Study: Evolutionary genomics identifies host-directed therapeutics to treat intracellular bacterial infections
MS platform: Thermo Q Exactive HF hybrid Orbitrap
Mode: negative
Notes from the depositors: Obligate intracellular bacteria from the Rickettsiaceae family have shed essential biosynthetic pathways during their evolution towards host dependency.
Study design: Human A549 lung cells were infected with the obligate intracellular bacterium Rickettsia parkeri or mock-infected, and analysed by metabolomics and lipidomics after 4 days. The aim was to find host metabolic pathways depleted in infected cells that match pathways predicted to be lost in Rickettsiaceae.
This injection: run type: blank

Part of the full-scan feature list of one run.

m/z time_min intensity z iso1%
228.0184 1.23 1.2e5 - -
162.9985 1.23 9.8e4 - -
513.3106 1.23 7.4e4 - -
231.9983 1.23 5.9e4 - -
348.8593 1.23 5.3e4 - -
190.9386 1.23 5.0e4 - -
300.0758 1.23 4.9e4 - -
243.1601 1.24 3.8e5 - -
485.1306 1.24 3.1e5 1 23
185.0505 1.24 2.6e5 - -
187.0975 1.24 2.2e5 - -
181.0176 1.24 1.5e5 - -
326.8300 1.24 1.1e5 - -
526.1341 1.24 8.3e4 1 51
329.1972 1.24 7.6e4 - -
475.1017 1.24 7.5e4 - -
465.0725 1.24 7.1e4 - -
84.8021 1.24 6.9e4 - -
147.9419 1.24 5.9e4 - -
270.2076 1.24 1.3e5 - -
84.8005 1.24 9.5e4 - -
265.8510 1.24 9.3e4 - -
215.8684 1.24 9.2e4 - -
191.9283 1.24 8.2e4 - -
267.8480 1.24 8.1e4 - -
225.8973 1.24 8.0e4 - -
485.2792 1.25 3.2e5 - -
183.0662 1.25 1.7e5 - -
276.9917 1.25 1.4e5 - -
169.0506 1.25 1.4e5 - -
665.3926 1.25 1.3e5 - -
215.9465 1.25 1.2e5 - -
461.0863 1.25 1.0e5 - -
125.0607 1.25 9.4e4 - -
159.0662 1.25 8.3e4 - -
119.0540 1.25 7.8e4 - -
190.8811 1.25 6.8e4 - -
319.0021 1.25 5.5e4 - -
254.9898 1.25 5.1e4 - -
231.8695 1.25 5.0e4 - -
321.0177 1.25 4.9e4 - -
471.1147 1.26 5.3e5 1 25
318.7373 1.26 4.7e5 - -
254.7748 1.26 4.6e5 - -
315.1815 1.26 3.2e5 - -
279.7967 1.26 3.2e5 - -
81.2965 1.26 2.1e5 - -
81.2980 1.26 1.6e5 - -
512.1178 1.26 1.4e5 - -
137.9866 1.26 1.2e5 - -
188.9979 1.26 1.0e5 - -
451.0570 1.26 1.0e5 - -
385.1293 1.26 9.7e4 - -
373.0104 1.26 9.7e4 - -
128.0352 1.26 9.6e4 - -
184.0073 1.26 8.7e4 - -
148.9646 1.26 8.4e4 - -
453.0539 1.26 8.0e4 - -
289.0114 1.26 6.5e4 - -
257.0052 1.26 5.8e4 - -
255.1239 1.26 5.4e4 - -
304.9868 1.26 4.7e4 - -
224.8035 1.26 5.5e5 - -
229.1445 1.26 3.9e5 - -
226.8013 1.26 3.6e5 - -
87.0088 1.26 3.6e5 - -
92.9957 1.26 3.6e5 - -
176.9979 1.26 3.0e5 - -
273.9673 1.26 2.5e5 - -
651.3764 1.26 2.4e5 1 33
259.0011 1.26 2.1e5 - -
273.0169 1.26 1.4e5 - -
223.0281 1.26 1.2e5 - -
244.9854 1.26 1.0e5 - -
391.0015 1.26 6.8e4 - -
393.1722 1.26 6.7e4 - -
237.0803 1.26 6.5e4 - -
190.9936 1.26 5.9e4 - -
333.0180 1.26 5.9e4 - -
356.9992 1.26 5.6e4 - -
173.0030 1.26 5.4e4 - -
215.9595 1.27 3.6e5 - -
183.0123 1.27 3.5e5 - -
77.7926 1.27 3.0e5 - -
637.3609 1.27 2.8e5 - -
77.7940 1.27 2.5e5 - -
226.9948 1.27 2.4e5 - -
498.1028 1.27 1.9e5 - -
209.0042 1.27 1.8e5 - -
341.8348 1.27 1.7e5 - -
529.3054 1.27 1.4e5 - -
323.0137 1.27 1.4e5 - -
366.8560 1.27 1.3e5 - -
308.9982 1.27 1.3e5 - -
341.0043 1.27 1.1e5 - -
223.0199 1.27 1.1e5 - -
447.0705 1.27 1.0e5 - -
158.0822 1.27 9.0e4 - -
218.9886 1.27 8.1e4 - -
200.9980 1.27 8.0e4 - -
264.9914 1.27 7.4e4 - -
358.9951 1.27 7.3e4 - -
307.0024 1.27 7.2e4 - -
151.0400 1.27 6.9e4 - -
255.0263 1.27 6.5e4 - -
269.1395 1.27 6.5e4 - -
192.9328 1.27 6.3e4 - -
455.0140 1.27 6.2e4 - -
142.0508 1.27 6.1e4 - -
617.0444 1.27 5.7e4 - -
437.0235 1.27 5.5e4 - -
423.0079 1.27 5.5e4 - -
222.9835 1.27 5.4e4 - -
206.9885 1.27 5.4e4 - -
336.9929 1.27 5.2e4 - -
296.9978 1.27 5.1e4 - -
317.0057 1.27 5.0e4 - -
343.0014 1.27 4.7e4 - -
201.1131 1.28 6.7e4 - -
205.0092 1.28 6.0e4 - -
349.0124 1.28 5.8e4 - -
123.0087 1.28 5.7e4 - -
387.0098 1.28 5.0e4 - -
321.1739 1.29 5.1e5 - -
608.8088 1.30 6.0e5 - -
598.7785 1.30 5.9e5 - -
530.8652 1.30 5.7e5 - -
425.1616 1.30 4.3e5 - -
283.1101 1.30 4.1e5 - -
158.9910 1.30 3.7e5 - -
398.8865 1.30 3.4e5 - -
288.9001 1.30 3.3e5 - -
98.7231 1.30 3.3e5 - -
351.8431 1.30 2.6e5 - -
300.9038 1.30 2.2e5 - -
367.9066 1.30 1.8e5 - -
74.2900 1.30 1.7e5 - -
180.9731 1.30 1.6e5 - -
248.0401 1.30 1.5e5 - -
242.8522 1.30 1.4e5 - -
638.3637 1.30 1.1e5 - -
197.0276 1.30 1.0e5 - -
297.9245 1.30 1.0e5 - -
215.1287 1.31 5.7e5 - -
145.0869 1.31 4.8e5 - -
623.3448 1.31 4.0e5 1 47
609.3292 1.31 3.1e5 - -
411.1455 1.31 3.1e5 - -
593.0734 1.31 2.9e5 - -
520.7631 1.31 2.3e5 - -
212.8818 1.31 2.3e5 - -
273.8269 1.31 1.8e5 - -
74.2888 1.31 1.8e5 - -
417.8544 1.31 1.7e5 - -
335.8357 1.31 1.6e5 - -
90.0278 1.31 9.2e4 - -
239.0958 1.31 3.7e5 - -
210.8840 1.31 3.2e5 - -
255.1602 1.31 2.2e5 - -
337.1844 1.31 2.1e5 - -
525.0867 1.31 1.8e5 - -
404.8458 1.31 1.4e5 - -
333.8386 1.31 1.4e5 - -
147.9390 1.31 1.1e5 - -
99.0088 1.31 1.1e5 - -
133.9917 1.32 6.5e5 - -
443.0834 1.32 4.9e5 - -
267.8741 1.32 1.9e5 - -
248.8870 1.32 1.8e5 - -
300.9200 1.32 1.6e5 - -
484.0868 1.32 1.4e5 - -
287.1502 1.33 1.4e5 - -
153.0223 1.33 1.0e5 - -
419.0155 1.33 5.5e4 - -
257.0054 1.33 5.4e4 - -
176.9980 1.33 4.5e5 - -
283.1373 1.33 3.8e5 - -
323.1687 1.33 3.4e5 1 17
349.8672 1.33 3.4e5 - -
214.8800 1.33 2.7e5 - -
93.0346 1.33 2.7e5 - -
193.0869 1.33 2.2e5 - -
244.0133 1.33 1.9e5 - -
363.2213 1.33 1.8e5 - -
257.8192 1.33 1.7e5 - -
255.1239 1.33 1.4e5 - -
221.9028 1.33 1.4e5 - -
182.8966 1.33 1.4e5 - -
197.8898 1.33 9.8e4 - -
68.0142 1.33 9.3e4 - -
216.8769 1.33 8.3e4 - -
223.0199 1.33 7.9e4 - -
303.1815 1.33 7.2e4 - -
259.8162 1.33 6.9e4 - -
233.0041 1.33 6.7e4 - -
234.1580 1.33 5.4e4 - -
231.8677 1.33 5.3e4 - -
128.8780 1.33 5.2e4 - -
231.0067 1.33 5.1e4 - -
482.7890 1.33 4.8e4 - -
